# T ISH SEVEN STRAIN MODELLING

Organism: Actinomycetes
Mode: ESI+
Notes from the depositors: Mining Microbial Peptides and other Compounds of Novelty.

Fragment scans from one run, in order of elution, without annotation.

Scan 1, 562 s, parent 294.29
73.57 [17], 78.91 [2], 82.99 [6], 87.37 [3], 87.39 [6], 87.42 [4], 89.90 [4], 89.92 [3], 93.03 [2], 109.46 [3], 110.04 [3], 147.68 [3], 153.82 [2], 159.90 [2], 180.80 [2], 183.15 [2], 183.50 [4], 196.54 [4], 196.55 [11], 196.59 [8], 196.64 [33], 196.68 [9], 196.72 [11], 201.66 [3], 201.93 [14], 202.01 [56], 202.09 [16], 221.27 [4], 221.32 [100], 221.37 [3], 232.77 [2], 239.74 [3], 294.17 [3], 294.29 [49], 294.31 [2].

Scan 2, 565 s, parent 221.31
73.58 [16], 81.99 [2], 82.99 [6], 87.37 [3], 87.39 [6], 87.42 [4], 89.92 [3], 147.68 [3], 153.01 [2], 159.04 [2], 175.07 [3], 183.06 [3], 183.50 [4], 196.50 [4], 196.55 [11], 196.58 [9], 196.63 [31], 196.66 [3], 196.68 [5], 196.71 [10], 201.66 [3], 201.84 [3], 201.93 [16], 202.01 [55], 202.09 [15], 210.23 [3], 221.28 [4], 221.31 [100], 221.34 [3].

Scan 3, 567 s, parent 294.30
73.58 [17], 82.99 [5], 87.39 [8], 87.42 [3], 102.13 [2], 132.32 [2], 150.48 [2], 166.07 [2], 176.27 [2], 196.55 [10], 196.63 [31], 196.71 [10], 202.01 [58], 221.31 [100], 294.32 [47].

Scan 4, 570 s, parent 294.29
73.58 [15], 77.69 [3], 82.99 [6], 87.37 [3], 87.39 [7], 110.14 [2], 168.54 [3], 196.55 [9], 196.63 [32], 196.71 [10], 201.93 [15], 202.01 [54], 221.32 [100], 236.93 [3], 290.22 [2], 294.31 [47].

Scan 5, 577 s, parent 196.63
55.33 [51], 68.44 [8], 73.57 [16], 73.58 [44], 73.58 [14], 82.99 [17], 84.38 [8], 87.37 [9], 87.39 [18], 87.42 [8], 96.00 [7], 108.07 [8], 180.05 [7], 183.49 [11], 196.54 [13], 196.56 [29], 196.59 [28], 196.64 [100], 196.69 [21], 196.72 [26].

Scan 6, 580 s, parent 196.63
55.33 [48], 73.57 [47], 82.99 [24], 87.39 [21], 101.00 [8], 111.17 [9], 166.89 [9], 182.85 [10], 183.49 [10], 191.34 [9], 196.55 [30], 196.63 [100], 196.71 [35].

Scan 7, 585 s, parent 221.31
59.91 [2], 68.39 [3], 72.00 [2], 73.59 [17], 82.99 [7], 84.63 [3], 87.37 [3], 87.39 [6], 87.42 [5], 104.97 [2], 105.97 [2], 124.37 [3], 137.84 [2], 169.01 [2], 179.06 [2], 196.53 [3], 196.55 [9], 196.58 [8], 196.60 [3], 196.63 [32], 196.68 [7], 196.71 [13], 199.96 [3], 201.93 [15], 202.01 [57], 202.10 [16], 217.93 [3], 221.31 [100], 221.35 [5].

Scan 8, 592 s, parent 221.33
73.57 [14], 82.99 [5], 87.39 [7], 87.77 [3], 89.89 [2], 113.05 [3], 122.96 [2], 137.99 [3], 139.93 [2], 146.98 [3], 182.70 [3], 196.56 [11], 196.64 [32], 196.71 [11], 202.02 [56], 202.10 [17], 221.33 [100].

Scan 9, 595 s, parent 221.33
67.02 [2], 73.57 [4], 73.58 [15], 73.58 [4], 81.21 [3], 82.99 [7], 87.39 [6], 128.16 [2], 143.30 [3], 183.28 [3], 183.49 [4], 196.54 [4], 196.56 [10], 196.59 [9], 196.64 [31], 196.69 [6], 196.72 [11], 201.93 [15], 202.01 [57], 202.10 [17], 218.35 [3], 221.33 [100].

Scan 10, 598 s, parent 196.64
55.33 [55], 69.06 [7], 73.57 [27], 73.58 [36], 77.98 [6], 82.99 [19], 87.39 [22], 96.66 [9], 103.95 [7], 105.52 [9], 196.56 [38], 196.64 [100], 196.72 [36].

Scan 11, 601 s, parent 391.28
103.72 [2], 105.45 [2], 140.46 [3], 144.84 [2], 149.02 [9], 183.43 [4], 183.50 [4], 196.51 [4], 196.55 [11], 196.59 [10], 196.63 [32], 196.68 [7], 196.71 [10], 196.73 [3], 196.79 [3], 197.46 [2], 201.85 [3], 201.93 [17], 202.01 [56], 202.10 [16], 221.32 [100], 275.94 [3], 294.34 [49], 294.54 [2], 312.05 [4], 331.97 [18], 358.12 [3], 359.49 [4], 359.69 [3], 363.85 [3], 374.00 [3].

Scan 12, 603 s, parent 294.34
82.99 [5], 87.37 [4], 87.39 [7], 111.00 [3], 167.42 [2], 178.48 [2], 183.50 [3], 184.50 [2], 191.85 [2], 196.56 [11], 196.63 [32], 196.72 [11], 202.02 [58], 221.31 [100], 294.32 [46].

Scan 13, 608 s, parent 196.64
55.33 [55], 55.91 [7], 59.04 [7], 69.93 [7], 70.30 [8], 71.01 [8], 73.58 [54], 82.99 [21], 87.37 [15], 87.39 [25], 87.42 [15], 97.45 [8], 108.15 [8], 111.11 [8], 128.28 [9], 147.16 [7], 160.82 [8], 183.07 [8], 183.29 [8], 196.51 [9], 196.56 [34], 196.59 [25], 196.64 [100], 196.69 [16], 196.72 [33], 196.74 [10].

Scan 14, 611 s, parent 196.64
55.33 [50], 73.57 [45], 82.99 [17], 87.39 [17], 90.83 [8], 129.17 [7], 158.13 [10], 172.03 [8], 182.78 [9], 183.43 [9], 196.56 [29], 196.64 [100], 196.72 [33].

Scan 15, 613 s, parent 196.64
55.33 [49], 66.01 [8], 73.58 [45], 73.58 [15], 82.67 [9], 82.99 [20], 83.36 [9], 87.39 [20], 87.42 [13], 114.92 [8], 133.06 [8], 133.87 [7], 140.47 [8], 170.09 [7], 183.50 [9], 192.91 [8], 196.51 [10], 196.54 [10], 196.56 [30], 196.59 [29], 196.64 [100], 196.68 [19], 196.72 [30], 196.79 [8].

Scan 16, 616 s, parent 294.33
73.19 [2], 73.58 [13], 82.99 [5], 87.40 [7], 88.94 [2], 89.90 [2], 112.51 [2], 114.03 [2], 135.33 [3], 142.24 [2], 151.30 [2], 165.98 [3], 167.86 [3], 183.51 [3], 188.04 [2], 196.51 [4], 196.56 [9], 196.59 [8], 196.64 [33], 196.69 [7], 196.72 [10], 201.93 [15], 202.01 [58], 202.10 [15], 221.33 [100], 222.70 [3], 229.13 [2], 248.86 [2], 258.81 [2], 294.30 [44].

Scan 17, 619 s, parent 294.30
72.33 [3], 73.56 [17], 83.00 [5], 84.23 [3], 87.39 [8], 87.41 [3], 93.25 [3], 123.84 [2], 133.40 [3], 134.97 [2], 136.09 [2], 136.63 [3], 183.51 [4], 196.54 [4], 196.56 [11], 196.59 [7], 196.64 [33], 196.69 [7], 196.72 [9], 196.78 [3], 201.93 [16], 201.99 [2], 202.01 [57], 202.10 [14], 221.32 [100], 269.25 [3], 294.20 [3], 294.25 [49], 294.31 [5], 294.33 [3].

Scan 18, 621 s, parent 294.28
73.57 [16], 83.00 [8], 87.39 [7], 89.90 [3], 103.67 [3], 122.13 [3], 165.12 [2], 175.40 [3], 183.30 [3], 196.56 [12], 196.64 [33], 196.72 [11], 201.93 [16], 202.01 [58], 214.08 [2], 221.32 [100], 294.26 [50].

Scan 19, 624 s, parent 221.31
54.03 [2], 55.93 [2], 60.01 [2], 64.28 [3], 73.58 [18], 82.99 [5], 87.39 [6], 87.42 [3], 183.52 [3], 196.56 [10], 196.64 [31], 196.72 [11], 202.01 [54], 202.10 [15], 221.32 [100].

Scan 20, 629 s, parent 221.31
56.89 [2], 73.58 [14], 74.11 [3], 82.99 [7], 87.40 [8], 89.93 [3], 103.93 [2], 115.04 [3], 119.06 [2], 132.08 [2], 183.30 [3], 196.56 [10], 196.64 [32], 196.72 [11], 202.02 [57], 221.31 [100].

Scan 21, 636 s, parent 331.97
83.00 [5], 87.39 [7], 87.42 [4], 89.65 [2], 114.70 [3], 157.37 [2], 183.52 [4], 184.94 [2], 196.56 [10], 196.59 [6], 196.61 [4], 196.64 [33], 196.69 [3], 196.72 [11], 201.93 [15], 202.01 [55], 202.10 [14], 221.28 [2], 221.29 [2], 221.31 [100], 221.34 [3], 240.76 [3], 249.75 [3], 259.89 [3], 269.72 [2], 274.22 [2], 276.20 [2], 284.20 [2], 292.45 [2], 294.33 [48], 294.36 [4], 332.00 [17].

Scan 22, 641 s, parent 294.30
71.59 [2], 73.57 [17], 75.95 [2], 76.88 [3], 78.81 [2], 82.99 [6], 87.37 [4], 87.39 [6], 87.42 [4], 89.91 [2], 134.87 [2], 173.66 [2], 180.09 [2], 183.46 [3], 183.53 [4], 196.54 [4], 196.56 [11], 196.59 [8], 196.64 [32], 196.69 [7], 196.72 [10], 201.93 [15], 202.02 [57], 202.10 [16], 208.17 [3], 221.32 [100], 224.83 [2], 248.19 [2], 284.88 [2], 294.17 [3], 294.25 [4], 294.30 [48], 294.34 [2].

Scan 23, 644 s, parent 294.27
73.56 [4], 82.99 [5], 87.39 [6], 87.42 [4], 106.01 [2], 110.47 [2], 121.05 [2], 175.09 [3], 183.53 [3], 196.56 [10], 196.64 [32], 196.72 [12], 201.93 [15], 202.01 [57], 202.10 [16], 220.06 [2], 221.32 [100], 270.75 [3], 294.29 [42].

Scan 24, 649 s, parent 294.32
72.97 [2], 73.57 [16], 82.99 [6], 87.37 [4], 87.40 [8], 87.42 [3], 108.76 [2], 131.22 [3], 178.94 [2], 183.11 [3], 196.56 [11], 196.59 [7], 196.61 [3], 196.64 [33], 196.69 [5], 196.72 [10], 196.80 [2], 201.73 [3], 201.93 [14], 202.02 [58], 202.04 [4], 202.10 [14], 210.02 [3], 211.48 [3], 221.31 [100], 246.56 [2], 294.29 [49].

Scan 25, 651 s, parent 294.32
73.56 [16], 79.49 [2], 82.99 [6], 87.37 [3], 87.39 [5], 87.42 [5], 89.94 [3], 97.87 [2], 107.52 [2], 178.80 [3], 182.89 [3], 183.54 [3], 196.56 [11], 196.59 [7], 196.64 [31], 196.68 [4], 196.72 [13], 196.98 [3], 201.93 [17], 202.02 [56], 202.10 [17], 202.18 [3], 204.48 [2], 221.30 [100], 221.34 [2], 263.72 [3], 294.25 [47].

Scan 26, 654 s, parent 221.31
55.08 [2], 61.92 [2], 73.57 [4], 73.58 [9], 73.58 [11], 82.99 [5], 87.37 [3], 87.39 [8], 87.42 [4], 89.92 [3], 89.94 [3], 97.13 [2], 113.04 [3], 114.94 [2], 130.96 [2], 139.83 [2], 158.82 [2], 182.03 [2], 183.62 [3], 196.54 [3], 196.56 [10], 196.59 [8], 196.64 [33], 196.67 [3], 196.69 [6], 196.72 [11], 196.80 [3], 201.93 [16], 202.02 [57], 202.10 [15], 221.30 [100], 221.32 [6].

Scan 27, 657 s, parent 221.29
73.58 [14], 82.99 [7], 87.40 [6], 89.92 [3], 138.83 [2], 170.06 [2], 196.56 [11], 196.64 [32], 196.72 [10], 198.72 [3], 201.20 [3], 202.02 [58], 221.30 [100].

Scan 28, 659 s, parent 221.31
58.04 [2], 73.57 [15], 82.99 [7], 87.40 [6], 102.39 [3], 109.77 [3], 117.12 [3], 154.57 [3], 176.02 [2], 186.82 [3], 196.56 [9], 196.64 [32], 196.72 [9], 202.02 [55], 204.52 [3], 221.31 [100].

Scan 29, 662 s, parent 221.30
66.06 [2], 68.06 [2], 73.56 [11], 73.57 [7], 83.00 [6], 87.40 [6], 87.42 [5], 89.92 [2], 120.51 [3], 120.91 [2], 129.24 [3], 136.92 [2], 149.14 [2], 164.04 [4], 183.12 [3], 183.18 [3], 183.33 [3], 183.55 [3], 196.54 [4], 196.56 [11], 196.59 [7], 196.61 [3], 196.64 [32], 196.69 [6], 196.72 [11], 201.94 [15], 202.02 [55], 202.11 [16], 221.29 [100].

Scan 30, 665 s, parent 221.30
73.56 [13], 76.09 [3], 83.00 [5], 87.40 [7], 89.94 [3], 96.97 [2], 182.90 [3], 183.47 [3], 196.56 [8], 196.64 [32], 196.72 [7], 201.67 [3], 201.93 [15], 202.02 [56], 215.98 [2], 221.29 [100].

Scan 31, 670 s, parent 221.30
53.22 [3], 56.92 [2], 58.98 [3], 73.57 [11], 73.57 [10], 73.58 [8], 73.58 [5], 73.97 [3], 82.99 [6], 84.05 [2], 85.66 [3], 87.37 [4], 87.39 [6], 138.00 [2], 183.33 [3], 196.56 [12], 196.59 [6], 196.64 [30], 196.68 [5], 196.72 [9], 196.73 [3], 199.88 [2], 201.94 [13], 202.02 [58], 202.11 [15], 221.30 [100].

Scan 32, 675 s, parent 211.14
51.08 [4], 70.28 [5], 73.57 [26], 83.00 [10], 87.39 [12], 121.29 [5], 161.31 [5], 196.56 [17], 196.64 [56], 196.72 [17], 198.14 [5], 201.67 [6], 201.94 [29], 202.02 [100].

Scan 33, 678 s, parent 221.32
50.95 [3], 52.01 [2], 54.92 [3], 69.83 [3], 73.58 [16], 73.58 [3], 83.00 [6], 87.37 [4], 87.39 [8], 87.42 [3], 88.36 [3], 126.14 [3], 141.03 [2], 158.42 [4], 196.56 [11], 196.59 [9], 196.62 [5], 196.64 [31], 196.69 [4], 196.72 [11], 196.74 [5], 200.02 [2], 200.04 [2], 201.94 [16], 202.00 [3], 202.02 [58], 202.10 [15], 215.02 [2], 221.33 [100].

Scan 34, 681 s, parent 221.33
59.32 [3], 73.58 [16], 74.02 [3], 77.96 [2], 83.00 [6], 87.40 [6], 108.07 [2], 153.81 [3], 155.03 [3], 158.03 [2], 183.53 [3], 196.56 [11], 196.64 [32], 196.72 [10], 202.02 [56], 221.33 [100].

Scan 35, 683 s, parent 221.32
60.98 [2], 67.02 [2], 67.98 [2], 73.57 [3], 73.58 [10], 73.58 [11], 83.00 [5], 87.00 [2], 87.37 [4], 87.40 [6], 87.42 [3], 93.39 [3], 119.24 [3], 145.83 [2], 196.38 [3], 196.56 [11], 196.59 [10], 196.64 [31], 196.68 [3], 196.69 [8], 196.72 [9], 199.77 [2], 201.94 [17], 201.99 [3], 202.02 [56], 202.11 [16], 214.08 [2], 221.33 [100].

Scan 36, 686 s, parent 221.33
73.58 [15], 83.00 [5], 87.00 [2], 87.40 [5], 99.59 [3], 112.93 [2], 158.51 [3], 171.87 [3], 196.56 [12], 196.64 [31], 196.72 [11], 202.02 [56], 221.32 [100].

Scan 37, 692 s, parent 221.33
60.96 [3], 73.57 [14], 73.58 [5], 81.02 [2], 83.00 [7], 87.09 [3], 87.40 [5], 87.42 [3], 97.36 [3], 98.11 [2], 107.55 [3], 146.87 [3], 156.96 [3], 180.99 [2], 183.44 [3], 183.51 [3], 192.93 [2], 196.49 [3], 196.56 [11], 196.59 [8], 196.64 [33], 196.69 [6], 196.72 [10], 201.94 [15], 202.00 [4], 202.02 [56], 202.11 [15], 221.30 [4], 221.34 [100].

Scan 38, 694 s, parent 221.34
65.64 [3], 73.58 [16], 73.58 [5], 73.94 [2], 83.00 [7], 87.37 [4], 87.40 [8], 131.65 [3], 138.00 [3], 140.15 [3], 140.52 [3], 183.50 [4], 185.06 [2], 196.51 [3], 196.54 [3], 196.56 [10], 196.59 [9], 196.64 [33], 196.69 [5], 196.72 [10], 201.93 [15], 202.02 [57], 202.10 [15], 206.91 [3], 221.34 [100].

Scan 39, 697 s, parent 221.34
70.71 [3], 73.58 [15], 74.31 [3], 75.65 [3], 75.96 [3], 77.94 [2], 83.00 [6], 87.37 [4], 87.39 [6], 87.42 [4], 113.08 [3], 135.17 [3], 151.96 [2], 155.14 [3], 162.43 [3], 163.07 [2], 175.56 [3], 196.55 [11], 196.59 [8], 196.63 [33], 196.68 [6], 196.71 [10], 196.79 [3], 201.94 [16], 202.02 [55], 202.06 [2], 202.11 [16], 202.19 [3], 210.07 [2], 221.31 [3], 221.34 [100].

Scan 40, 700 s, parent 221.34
73.58 [16], 83.00 [6], 87.39 [7], 87.42 [4], 89.00 [2], 125.83 [2], 136.97 [2], 196.56 [13], 196.63 [33], 196.71 [9], 202.02 [56], 202.37 [3], 209.17 [2], 210.11 [3], 221.33 [100].
